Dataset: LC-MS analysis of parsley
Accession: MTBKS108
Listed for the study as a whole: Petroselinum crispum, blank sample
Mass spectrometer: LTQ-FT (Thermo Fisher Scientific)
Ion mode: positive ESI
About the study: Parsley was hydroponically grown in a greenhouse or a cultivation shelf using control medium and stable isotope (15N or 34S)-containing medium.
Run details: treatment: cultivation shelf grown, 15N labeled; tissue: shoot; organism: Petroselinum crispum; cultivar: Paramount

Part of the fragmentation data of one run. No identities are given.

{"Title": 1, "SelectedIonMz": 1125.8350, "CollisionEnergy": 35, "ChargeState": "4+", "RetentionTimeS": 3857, "peaks": [[656.8457, 9.1], [657.5477, 10.8], [713.5008, 5.7], [714.3584, 18.5], [715.2788, 6.3], [1024.1918, 19.2], [1024.9871, 6.2], [1062.2896, 5.8], [1379.4137, 7.9], [1380.3260, 5.0], [1427.9325, 6.7], [1535.4171, 15.5], [1536.2716, 100.0], [1593.1168, 7.4]]}

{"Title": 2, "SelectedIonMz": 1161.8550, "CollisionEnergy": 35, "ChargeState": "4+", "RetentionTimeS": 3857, "peaks": [[780.4377, 26.8], [837.5720, 44.7], [937.3477, 54.4], [972.8174, 45.8], [973.8468, 33.3], [1348.1512, 32.7], [1349.1888, 100.0], [1349.9863, 89.4], [1385.2495, 48.1], [1386.0201, 39.6], [1435.1740, 43.9], [1435.8971, 29.5], [1485.0409, 24.3], [1485.7278, 46.6]]}

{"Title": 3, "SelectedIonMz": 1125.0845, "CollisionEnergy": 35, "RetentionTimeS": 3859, "peaks": [[599.8314, 33.2], [625.2703, 29.2], [647.4550, 25.5], [657.9095, 30.0], [700.4670, 29.0], [713.2029, 19.9], [714.0781, 91.6], [754.4715, 23.4], [887.3058, 28.5], [1023.4756, 93.7], [1024.1631, 100.0], [1048.4324, 32.0], [1062.5828, 18.6], [1080.4614, 20.8]]}

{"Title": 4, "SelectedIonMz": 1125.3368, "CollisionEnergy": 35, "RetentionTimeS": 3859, "peaks": [[599.5409, 23.0], [657.0128, 82.5], [657.8539, 36.5], [691.0387, 26.1], [695.7279, 29.9], [704.6049, 22.2], [705.3430, 31.1], [713.4487, 63.4], [714.6246, 100.0], [869.9030, 53.4], [995.9419, 19.8], [1023.6294, 62.5], [1024.3734, 71.6], [1062.1740, 32.7]]}

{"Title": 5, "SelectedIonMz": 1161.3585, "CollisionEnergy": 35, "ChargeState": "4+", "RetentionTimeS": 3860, "peaks": [[886.3727, 21.3], [887.1715, 34.5], [936.1898, 18.8], [972.4525, 25.1], [973.1007, 28.0], [1312.6501, 20.9], [1348.6406, 74.0], [1349.4879, 100.0], [1350.2072, 19.0], [1385.2700, 65.1], [1386.2758, 18.0], [1434.9972, 67.6], [1435.9655, 23.0], [1485.3043, 40.1]]}

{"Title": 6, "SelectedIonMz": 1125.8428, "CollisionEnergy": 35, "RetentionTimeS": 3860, "peaks": [[599.7605, 24.5], [600.4722, 11.2], [601.2612, 14.9], [648.1464, 13.8], [657.2868, 47.6], [658.0691, 12.7], [705.5207, 21.0], [713.7836, 50.9], [714.6505, 100.0], [861.3590, 11.0], [870.8119, 33.2], [1024.2324, 72.3], [1024.9749, 32.7], [1062.5925, 19.2]]}

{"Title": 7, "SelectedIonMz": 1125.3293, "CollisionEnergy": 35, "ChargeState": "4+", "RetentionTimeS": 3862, "peaks": [[656.7871, 4.5], [657.5637, 8.7], [705.2245, 5.6], [713.5873, 13.1], [714.3962, 10.2], [1023.9338, 22.7], [1062.2756, 7.7], [1379.2113, 8.8], [1379.9781, 6.8], [1428.0266, 6.8], [1534.8102, 23.8], [1535.7451, 100.0], [1536.9264, 9.7], [1592.1493, 5.8]]}

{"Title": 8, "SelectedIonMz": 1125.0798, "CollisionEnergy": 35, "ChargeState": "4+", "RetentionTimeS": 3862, "peaks": [[656.6154, 21.4], [657.4045, 11.1], [713.8800, 34.7], [869.6599, 15.1], [1023.8008, 27.3], [1061.7715, 13.9], [1330.8365, 9.9], [1378.1580, 12.9], [1379.2526, 21.0], [1380.0370, 11.1], [1534.7340, 100.0], [1535.6290, 78.0], [1536.4381, 16.0], [1591.8624, 18.6]]}

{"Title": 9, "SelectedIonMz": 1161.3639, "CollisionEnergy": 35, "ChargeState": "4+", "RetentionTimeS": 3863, "peaks": [[837.5012, 14.8], [887.2579, 25.9], [937.4449, 20.1], [949.2239, 9.1], [973.1448, 100.0], [1348.8348, 89.3], [1349.5485, 49.0], [1350.5314, 9.3], [1384.8361, 18.1], [1385.7208, 15.7], [1434.6278, 21.2], [1435.3392, 29.1], [1485.2765, 25.6], [1542.0372, 16.2]]}

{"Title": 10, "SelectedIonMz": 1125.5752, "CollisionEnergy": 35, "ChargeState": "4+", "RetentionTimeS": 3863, "peaks": [[600.4995, 11.9], [657.2231, 21.3], [714.0408, 9.3], [714.6580, 25.4], [870.2208, 11.4], [1024.0781, 32.4], [1379.2535, 5.3], [1380.0319, 19.1], [1426.9296, 7.8], [1535.3351, 62.6], [1536.1521, 100.0], [1537.0574, 11.2], [1592.8081, 10.2], [1593.6689, 5.2]]}

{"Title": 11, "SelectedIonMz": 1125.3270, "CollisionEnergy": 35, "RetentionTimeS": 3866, "peaks": [[600.3063, 8.3], [648.4060, 15.6], [657.2212, 43.3], [658.0343, 19.8], [705.1788, 23.3], [713.4614, 19.0], [714.3593, 100.0], [819.7015, 10.8], [832.6617, 8.2], [1011.5688, 8.1], [1012.6672, 9.3], [1023.8954, 75.5], [1024.6078, 24.7], [1082.8655, 7.8]]}

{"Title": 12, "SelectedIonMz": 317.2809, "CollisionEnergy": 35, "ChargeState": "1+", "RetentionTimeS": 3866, "peaks": [[245.3018, 3.3], [281.2800, 70.6], [299.3247, 100.0]]}

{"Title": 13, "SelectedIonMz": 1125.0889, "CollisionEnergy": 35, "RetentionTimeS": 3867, "peaks": [[508.0361, 15.0], [590.4387, 16.0], [591.4183, 22.9], [598.5947, 11.3], [647.9321, 21.3], [656.9689, 22.3], [704.9449, 32.4], [714.2385, 100.0], [753.3152, 24.2], [861.3407, 13.0], [869.8790, 32.1], [1023.8462, 46.5], [1026.0168, 17.6], [1083.8599, 15.2]]}

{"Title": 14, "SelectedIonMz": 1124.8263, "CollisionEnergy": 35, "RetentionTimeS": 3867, "peaks": [[420.1697, 18.6], [509.2931, 26.0], [541.5031, 43.5], [599.8277, 37.3], [647.9484, 16.4], [656.6947, 20.6], [713.5004, 100.0], [714.5431, 27.1], [793.7487, 15.7], [812.5887, 42.0], [855.7295, 17.9], [939.0862, 33.6], [1088.6429, 14.9], [1106.6990, 61.1]]}

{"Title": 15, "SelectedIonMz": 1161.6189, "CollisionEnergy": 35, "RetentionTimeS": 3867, "peaks": [[707.8665, 18.3], [780.0736, 74.9], [802.0578, 17.6], [827.4299, 21.2], [837.2747, 74.7], [872.0546, 18.0], [886.7589, 100.0], [887.6259, 24.5], [916.7812, 23.0], [936.7914, 82.8], [937.6415, 57.9], [972.3207, 92.3], [973.3569, 37.6], [1098.1674, 18.2]]}

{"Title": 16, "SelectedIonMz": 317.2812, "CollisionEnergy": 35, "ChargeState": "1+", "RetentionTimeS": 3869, "peaks": [[121.0712, 2.2], [243.2680, 2.1], [245.3006, 2.3], [251.2361, 4.1], [263.3102, 10.4], [299.2896, 100.0]]}

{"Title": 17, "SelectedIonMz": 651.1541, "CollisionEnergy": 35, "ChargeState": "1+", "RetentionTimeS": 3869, "peaks": [[271.0952, 100.0], [433.1865, 4.7], [475.2646, 3.5], [519.1968, 62.6], [565.1759, 6.3], [618.2690, 2.0], [633.3765, 2.9]]}

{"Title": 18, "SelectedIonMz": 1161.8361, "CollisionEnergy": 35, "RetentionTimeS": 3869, "peaks": [[722.9126, 22.0], [830.4242, 23.3], [836.6597, 28.8], [837.6243, 49.8], [886.7894, 62.9], [887.7205, 47.9], [916.3120, 26.5], [923.2179, 21.7], [936.2715, 24.5], [937.1921, 32.3], [937.9316, 22.5], [964.2644, 32.6], [972.9277, 100.0], [973.6710, 69.0]]}

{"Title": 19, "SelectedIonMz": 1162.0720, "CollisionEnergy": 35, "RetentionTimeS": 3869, "peaks": [[695.2817, 19.8], [780.2115, 43.9], [830.2911, 29.2], [837.2770, 36.7], [865.9958, 10.7], [873.1672, 11.6], [878.1354, 14.0], [886.7917, 26.1], [887.5935, 82.5], [923.7522, 12.9], [937.2847, 73.5], [964.3602, 11.5], [972.9038, 61.3], [973.7321, 100.0]]}

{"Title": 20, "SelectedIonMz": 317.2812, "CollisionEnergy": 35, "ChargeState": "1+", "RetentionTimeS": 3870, "peaks": [[95.1125, 2.3], [109.0783, 2.6], [251.2000, 3.2], [264.2935, 9.1], [270.3152, 2.1], [281.3203, 46.5], [282.2962, 67.2], [299.3140, 77.1], [300.2746, 100.0]]}

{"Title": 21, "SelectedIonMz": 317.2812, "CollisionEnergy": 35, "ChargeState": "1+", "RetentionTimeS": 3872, "peaks": [[251.2745, 4.8], [263.2604, 8.1], [269.3055, 2.6], [281.2785, 60.3], [299.2900, 100.0]]}

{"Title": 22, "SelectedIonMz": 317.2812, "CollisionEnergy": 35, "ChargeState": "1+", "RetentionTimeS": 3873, "peaks": [[246.2878, 4.2], [263.1791, 6.5], [270.3371, 3.0], [281.2767, 47.3], [282.3083, 69.3], [299.2994, 82.1], [300.3006, 100.0]]}

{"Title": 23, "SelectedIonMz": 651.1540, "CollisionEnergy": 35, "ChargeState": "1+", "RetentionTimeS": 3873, "peaks": [[271.0795, 100.0], [403.2426, 2.4], [433.0513, 4.7], [475.2112, 4.8], [501.2315, 2.5], [519.1381, 60.5], [565.1837, 5.9], [618.3651, 2.7], [633.2617, 3.6]]}

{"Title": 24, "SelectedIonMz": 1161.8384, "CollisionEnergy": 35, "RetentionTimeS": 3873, "peaks": [[770.9626, 33.5], [819.5457, 22.5], [828.4242, 25.5], [837.1227, 89.5], [863.9585, 40.5], [886.9277, 36.2], [887.8501, 42.1], [923.2833, 32.5], [935.7108, 26.5], [937.0931, 100.0], [938.0430, 22.2], [963.9001, 24.0], [972.9514, 37.0], [973.6362, 84.2]]}

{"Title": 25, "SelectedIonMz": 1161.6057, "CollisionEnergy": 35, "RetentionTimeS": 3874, "peaks": [[723.7374, 14.4], [809.1022, 22.8], [827.8015, 13.2], [837.2030, 47.9], [877.6223, 28.5], [887.4830, 100.0], [915.2258, 16.3], [916.0028, 28.8], [922.5404, 20.3], [928.0719, 20.0], [937.6942, 36.0], [972.7119, 36.9], [973.6244, 34.7], [1134.8690, 20.5]]}

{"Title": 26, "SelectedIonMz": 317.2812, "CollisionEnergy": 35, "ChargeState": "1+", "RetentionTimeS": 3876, "peaks": [[234.2622, 2.7], [252.3003, 3.8], [270.3128, 2.5], [281.3102, 21.1], [299.2806, 31.6], [300.2979, 100.0]]}

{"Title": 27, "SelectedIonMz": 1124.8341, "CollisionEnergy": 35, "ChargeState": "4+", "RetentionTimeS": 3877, "peaks": [[633.6482, 12.9], [639.1559, 11.8], [658.0753, 6.7], [704.3450, 23.0], [713.3200, 10.1], [714.3505, 14.8], [932.4268, 6.7], [992.1731, 9.3], [1023.7878, 18.9], [1426.8785, 8.6], [1534.2274, 7.7], [1534.9290, 100.0], [1536.1406, 8.4], [1590.9586, 9.8]]}

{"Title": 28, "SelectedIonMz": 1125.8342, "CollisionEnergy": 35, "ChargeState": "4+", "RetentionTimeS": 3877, "peaks": [[657.1791, 17.4], [658.1177, 7.6], [705.3126, 7.6], [714.1862, 28.7], [1024.3542, 17.1], [1025.2070, 10.2], [1380.1102, 16.4], [1427.1271, 6.7], [1487.3215, 6.8], [1503.8157, 6.5], [1535.2887, 9.9], [1535.9830, 100.0], [1536.7628, 46.4], [1537.7770, 8.1]]}

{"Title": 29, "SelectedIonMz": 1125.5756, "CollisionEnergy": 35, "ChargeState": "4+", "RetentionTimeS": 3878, "peaks": [[657.1495, 35.2], [704.8063, 6.1], [714.2250, 45.6], [1000.3146, 9.1], [1024.2393, 32.8], [1062.1099, 9.8], [1379.5763, 8.0], [1380.2678, 7.8], [1427.1039, 7.2], [1428.0376, 9.4], [1535.3470, 59.6], [1535.9723, 100.0], [1536.6847, 41.8], [1592.9547, 8.7]]}

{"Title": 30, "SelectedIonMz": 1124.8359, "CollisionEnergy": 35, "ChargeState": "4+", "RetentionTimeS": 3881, "peaks": [[656.7189, 11.3], [704.1729, 11.3], [714.1793, 28.3], [863.8778, 12.3], [925.3087, 15.4], [994.7949, 11.4], [1023.4073, 33.0], [1025.0785, 11.5], [1061.5112, 22.6], [1200.1401, 22.7], [1534.3849, 100.0], [1535.2085, 68.8], [1535.8876, 40.0], [1591.5298, 11.2]]}

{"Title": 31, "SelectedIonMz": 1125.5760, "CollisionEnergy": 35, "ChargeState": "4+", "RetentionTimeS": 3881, "peaks": [[599.9194, 13.8], [648.3084, 10.3], [657.3517, 13.0], [705.2552, 11.0], [714.3642, 18.2], [1024.2828, 47.6], [1085.6251, 9.8], [1379.6093, 30.4], [1380.3506, 10.3], [1427.7181, 15.7], [1535.2357, 56.6], [1535.9130, 100.0], [1536.6544, 38.0], [1593.1442, 9.5]]}

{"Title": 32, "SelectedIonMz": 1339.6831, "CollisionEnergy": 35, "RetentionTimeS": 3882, "peaks": [[713.2749, 36.4], [730.5579, 27.4], [731.4470, 34.2], [999.5326, 54.0], [1017.3116, 59.6], [1035.4565, 78.3], [1091.4719, 26.2], [1138.9911, 42.9], [1150.5427, 26.8], [1227.5736, 100.0], [1231.7094, 46.4], [1249.7072, 61.8], [1250.6251, 30.7], [1261.0867, 43.1]]}

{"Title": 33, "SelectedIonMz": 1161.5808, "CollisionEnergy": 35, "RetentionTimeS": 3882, "peaks": [[695.5121, 33.4], [757.5144, 23.2], [771.0935, 55.4], [772.5091, 28.9], [780.1731, 76.9], [836.4923, 51.1], [886.3560, 32.1], [887.0978, 34.1], [887.6992, 100.0], [936.3005, 60.9], [937.2646, 93.5], [972.9109, 81.7], [1056.1686, 28.7], [1114.8832, 31.4]]}

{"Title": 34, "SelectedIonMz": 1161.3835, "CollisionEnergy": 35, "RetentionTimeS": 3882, "peaks": [[547.4193, 33.2], [780.2972, 54.2], [822.6947, 29.6], [837.4336, 82.9], [863.0281, 29.1], [878.5232, 31.2], [887.1980, 51.4], [936.5013, 27.5], [948.9924, 24.3], [957.7284, 23.7], [964.3232, 45.2], [972.3973, 52.6], [973.2217, 100.0], [1027.2029, 24.2]]}

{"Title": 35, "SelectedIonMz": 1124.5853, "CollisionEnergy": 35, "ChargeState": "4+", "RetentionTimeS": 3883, "peaks": [[600.2538, 10.7], [657.2322, 22.4], [714.3250, 47.1], [1024.3190, 30.0], [1025.1803, 9.8], [1379.6721, 14.1], [1380.4667, 8.5], [1428.2064, 11.4], [1429.4467, 13.2], [1535.1804, 19.8], [1535.8921, 80.5], [1536.5828, 100.0], [1537.7145, 9.4], [1592.8527, 11.0]]}

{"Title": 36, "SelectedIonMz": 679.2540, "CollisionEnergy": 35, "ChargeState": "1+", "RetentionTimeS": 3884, "peaks": [[500.7294, 2.3], [560.3039, 2.5], [561.4440, 3.1], [620.3783, 11.0], [634.4142, 2.2], [635.4750, 2.5], [646.3214, 6.9], [647.4205, 55.7], [648.3528, 99.9], [649.4434, 37.0], [650.3059, 2.3], [660.4706, 16.1], [661.4324, 100.0], [662.5081, 15.4]]}

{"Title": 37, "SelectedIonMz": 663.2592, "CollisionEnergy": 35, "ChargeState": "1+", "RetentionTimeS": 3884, "peaks": [[305.0613, 2.9], [352.4119, 4.3], [357.2506, 2.9], [497.3405, 2.8], [514.4790, 8.1], [515.4130, 3.0], [532.2759, 9.8], [539.2444, 3.4], [587.4377, 17.2], [603.2543, 3.7], [630.7305, 25.5], [631.3981, 100.0], [644.5334, 4.9], [645.3962, 15.7]]}

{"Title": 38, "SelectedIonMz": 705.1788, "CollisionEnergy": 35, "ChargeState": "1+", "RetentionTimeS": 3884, "peaks": [[262.2693, 12.7], [421.0096, 17.3], [427.3538, 14.9], [541.3539, 18.5], [566.0088, 22.5], [584.4537, 16.3], [651.6304, 17.2], [655.0081, 17.7], [656.7990, 14.6], [672.6580, 12.5], [673.4030, 52.6], [686.5708, 41.6], [687.5753, 100.0], [696.5422, 13.6]]}

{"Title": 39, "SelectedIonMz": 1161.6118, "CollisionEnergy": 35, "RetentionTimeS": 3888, "peaks": [[771.4399, 21.9], [773.5112, 37.6], [827.8309, 43.1], [837.3175, 48.9], [879.6791, 41.7], [887.3511, 41.3], [902.6095, 27.5], [916.4315, 33.3], [922.0916, 22.5], [936.9547, 34.1], [937.6652, 42.9], [972.0938, 33.2], [973.0134, 100.0], [973.8591, 21.5]]}

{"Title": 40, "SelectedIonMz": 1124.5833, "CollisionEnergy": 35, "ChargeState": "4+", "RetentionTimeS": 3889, "peaks": [[656.3397, 12.1], [657.4360, 9.8], [713.6949, 18.1], [714.4629, 22.0], [870.4929, 10.2], [1024.1992, 39.2], [1378.4585, 10.4], [1379.3964, 28.8], [1426.5095, 22.2], [1427.5059, 13.2], [1429.2689, 16.3], [1535.4098, 100.0], [1536.3566, 51.8], [1592.7854, 11.7]]}

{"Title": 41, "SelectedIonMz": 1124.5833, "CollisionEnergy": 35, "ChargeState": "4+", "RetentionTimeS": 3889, "peaks": [[591.5851, 17.8], [599.4851, 12.7], [647.8317, 13.7], [657.0522, 20.5], [713.6105, 24.5], [714.5775, 20.0], [1023.8472, 66.4], [1378.9470, 32.7], [1426.9330, 21.7], [1428.9949, 14.8], [1502.5419, 26.5], [1534.7119, 95.4], [1535.4827, 100.0], [1536.2396, 17.9]]}

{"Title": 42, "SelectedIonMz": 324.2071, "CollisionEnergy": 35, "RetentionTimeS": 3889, "peaks": [[212.0540, 2.9], [268.1868, 100.0]]}

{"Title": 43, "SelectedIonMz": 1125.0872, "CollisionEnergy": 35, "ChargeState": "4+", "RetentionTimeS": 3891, "peaks": [[656.9734, 10.4], [713.2681, 9.3], [714.1646, 34.3], [869.9148, 18.2], [1023.5930, 37.1], [1024.7683, 16.0], [1198.6362, 11.4], [1378.9193, 13.9], [1427.0334, 14.9], [1534.6158, 92.3], [1535.5121, 100.0], [1536.2521, 13.1], [1592.3700, 12.6], [1593.1776, 11.4]]}

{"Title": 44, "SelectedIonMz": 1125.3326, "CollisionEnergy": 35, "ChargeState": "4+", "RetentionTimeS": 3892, "peaks": [[600.0186, 7.1], [656.8264, 8.8], [657.4867, 8.4], [714.1476, 25.3], [714.9474, 9.1], [870.1151, 5.9], [962.2290, 4.5], [1023.9275, 24.0], [1107.5605, 5.8], [1380.1057, 8.7], [1426.8761, 4.6], [1535.2961, 100.0], [1536.2266, 33.4], [1592.6637, 12.2]]}

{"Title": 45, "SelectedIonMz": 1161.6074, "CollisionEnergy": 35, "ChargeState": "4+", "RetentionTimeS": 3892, "peaks": [[837.1887, 24.1], [887.5322, 21.3], [972.7284, 21.2], [973.5756, 20.0], [1349.0654, 20.6], [1349.7511, 100.0], [1350.8112, 17.2], [1385.1698, 20.4], [1385.8168, 23.2], [1386.4573, 16.7], [1435.7130, 41.1], [1485.6078, 16.9], [1486.5476, 13.0], [1543.0491, 16.7]]}

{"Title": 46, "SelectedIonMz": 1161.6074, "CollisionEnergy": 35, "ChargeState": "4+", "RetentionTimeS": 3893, "peaks": [[695.4004, 22.1], [887.2200, 31.9], [888.1840, 23.1], [937.6449, 42.9], [964.6106, 25.3], [972.4470, 36.6], [973.2965, 75.6], [1006.6399, 22.2], [1348.9093, 100.0], [1349.7338, 77.7], [1384.8864, 33.5], [1435.2097, 92.7], [1485.3447, 39.6], [1542.1390, 20.6]]}

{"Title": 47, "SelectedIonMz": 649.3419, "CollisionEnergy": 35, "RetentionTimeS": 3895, "peaks": [[482.9113, 5.6], [483.5225, 8.7], [494.7286, 5.2], [495.5230, 7.8], [511.3716, 8.2], [558.5058, 6.0], [587.3277, 5.0], [603.2225, 5.6], [616.2449, 63.3], [617.2769, 100.0], [619.9572, 7.1], [624.6921, 6.3], [630.6050, 15.6], [631.3032, 46.6]]}

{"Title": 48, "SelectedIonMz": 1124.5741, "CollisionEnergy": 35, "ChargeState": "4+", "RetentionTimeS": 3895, "peaks": [[639.5066, 4.6], [655.9666, 6.0], [657.4082, 13.9], [713.9777, 20.9], [715.0420, 8.0], [820.9977, 4.4], [1023.9028, 12.8], [1038.6063, 4.9], [1331.3997, 4.5], [1378.6353, 6.7], [1426.9952, 10.1], [1534.3359, 17.5], [1535.3794, 100.0], [1536.1501, 28.7]]}

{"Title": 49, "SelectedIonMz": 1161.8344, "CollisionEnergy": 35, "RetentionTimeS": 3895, "peaks": [[722.5535, 16.3], [723.2455, 14.5], [780.0321, 37.8], [822.9104, 14.7], [837.3311, 45.1], [864.5664, 22.1], [886.8615, 41.9], [887.6981, 43.8], [916.0042, 13.4], [936.7931, 75.8], [937.7350, 38.7], [949.7338, 13.5], [972.6179, 26.6], [973.5177, 100.0]]}

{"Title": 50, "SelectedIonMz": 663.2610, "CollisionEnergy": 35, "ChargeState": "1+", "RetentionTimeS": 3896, "peaks": [[305.2785, 3.1], [357.1392, 2.8], [497.0434, 4.1], [587.4548, 11.0], [603.3567, 4.8], [630.2571, 10.7], [631.3426, 100.0], [645.3629, 6.6]]}

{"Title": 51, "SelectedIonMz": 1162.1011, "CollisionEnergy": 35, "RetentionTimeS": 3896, "peaks": [[695.5272, 14.7], [780.4700, 20.8], [822.9147, 12.8], [837.2867, 39.9], [838.0093, 20.0], [886.8617, 41.4], [887.5295, 77.9], [916.4188, 19.4], [917.4567, 13.6], [928.5350, 15.4], [936.8580, 37.9], [937.5455, 45.4], [973.3759, 100.0], [974.4435, 25.1]]}

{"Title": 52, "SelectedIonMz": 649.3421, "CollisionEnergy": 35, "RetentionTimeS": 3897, "peaks": [[482.4087, 4.7], [483.4599, 12.0], [487.2953, 3.6], [493.2701, 4.3], [495.3063, 11.0], [557.6489, 3.7], [588.2789, 3.2], [589.4262, 3.5], [605.2604, 10.3], [616.2407, 100.0], [617.3499, 84.6], [630.4076, 8.8], [631.3738, 28.1], [632.2043, 3.7]]}

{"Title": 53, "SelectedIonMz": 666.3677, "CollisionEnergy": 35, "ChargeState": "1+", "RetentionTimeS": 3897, "peaks": [[325.3768, 15.4], [469.3398, 32.9], [590.3539, 25.4], [616.0703, 29.9], [622.6085, 49.1], [627.3630, 19.5], [629.7033, 21.7], [631.3846, 33.1], [632.9695, 30.8], [633.7154, 45.6], [634.6071, 24.1], [648.4064, 100.0], [649.1652, 30.7], [658.0556, 17.3]]}

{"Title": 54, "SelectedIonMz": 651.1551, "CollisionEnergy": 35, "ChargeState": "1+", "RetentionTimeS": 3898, "peaks": [[271.1042, 100.0], [403.1656, 2.4], [433.1985, 6.1], [475.2067, 3.3], [501.1336, 2.3], [519.1469, 61.8], [565.1994, 5.1], [618.2601, 4.0], [632.2986, 2.6], [633.3547, 3.4]]}

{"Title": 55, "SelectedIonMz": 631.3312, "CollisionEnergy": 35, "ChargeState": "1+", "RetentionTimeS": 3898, "peaks": [[225.2076, 11.1], [239.2336, 13.8], [307.3074, 50.4], [323.3036, 17.1], [341.3705, 27.4], [349.3536, 22.2], [377.3942, 12.7], [415.2979, 55.5], [433.4006, 49.0], [451.4493, 100.0], [469.4142, 19.3], [587.5383, 10.9], [599.2597, 21.2], [613.0123, 40.2]]}

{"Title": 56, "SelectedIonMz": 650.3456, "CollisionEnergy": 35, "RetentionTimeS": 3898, "peaks": [[271.2298, 8.0], [463.4529, 12.0], [483.2083, 22.5], [495.3737, 12.4], [519.0989, 5.6], [525.3732, 5.8], [568.3568, 9.3], [608.5394, 6.1], [617.3495, 100.0], [618.3605, 44.1], [627.0956, 6.5], [631.3476, 15.7], [632.1846, 24.8], [633.3565, 6.9]]}

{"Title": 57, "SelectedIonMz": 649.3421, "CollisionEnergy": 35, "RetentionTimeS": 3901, "peaks": [[483.1151, 6.9], [493.2501, 3.0], [494.5016, 4.1], [495.4070, 7.2], [525.2788, 3.2], [573.3609, 3.0], [599.3423, 3.1], [605.3056, 3.8], [614.7849, 4.1], [616.2490, 100.0], [617.2169, 75.8], [624.4861, 3.7], [630.5642, 8.2], [631.3558, 16.7]]}

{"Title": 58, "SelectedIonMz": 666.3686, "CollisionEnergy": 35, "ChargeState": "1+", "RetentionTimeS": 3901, "peaks": [[238.1240, 15.2], [271.9422, 16.2], [351.0594, 14.3], [466.7861, 23.6], [469.4126, 20.7], [470.4703, 19.8], [550.1257, 14.3], [604.8150, 31.8], [631.2787, 24.6], [633.4422, 20.7], [634.1933, 100.0], [634.8919, 35.5], [638.3290, 38.5], [648.2819, 93.4]]}

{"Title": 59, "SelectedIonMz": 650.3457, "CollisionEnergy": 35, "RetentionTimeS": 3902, "peaks": [[407.3574, 3.4], [483.1541, 4.1], [487.3019, 7.7], [495.4053, 10.1], [497.5496, 3.1], [557.5361, 5.1], [568.4269, 4.2], [606.3897, 3.7], [617.2829, 100.0], [618.2479, 36.1], [622.8713, 3.7], [631.3089, 17.0], [632.4720, 14.7], [633.5861, 9.2]]}

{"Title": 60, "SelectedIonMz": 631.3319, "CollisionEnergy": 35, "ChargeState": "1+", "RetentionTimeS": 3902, "peaks": [[215.1789, 25.0], [233.2066, 19.4], [305.2571, 18.3], [307.2511, 76.0], [323.3182, 28.9], [341.2319, 38.0], [349.3206, 25.3], [391.3246, 24.8], [397.3573, 17.1], [415.3395, 96.2], [433.3836, 60.7], [451.3632, 100.0], [469.3775, 24.9], [613.4159, 23.1]]}
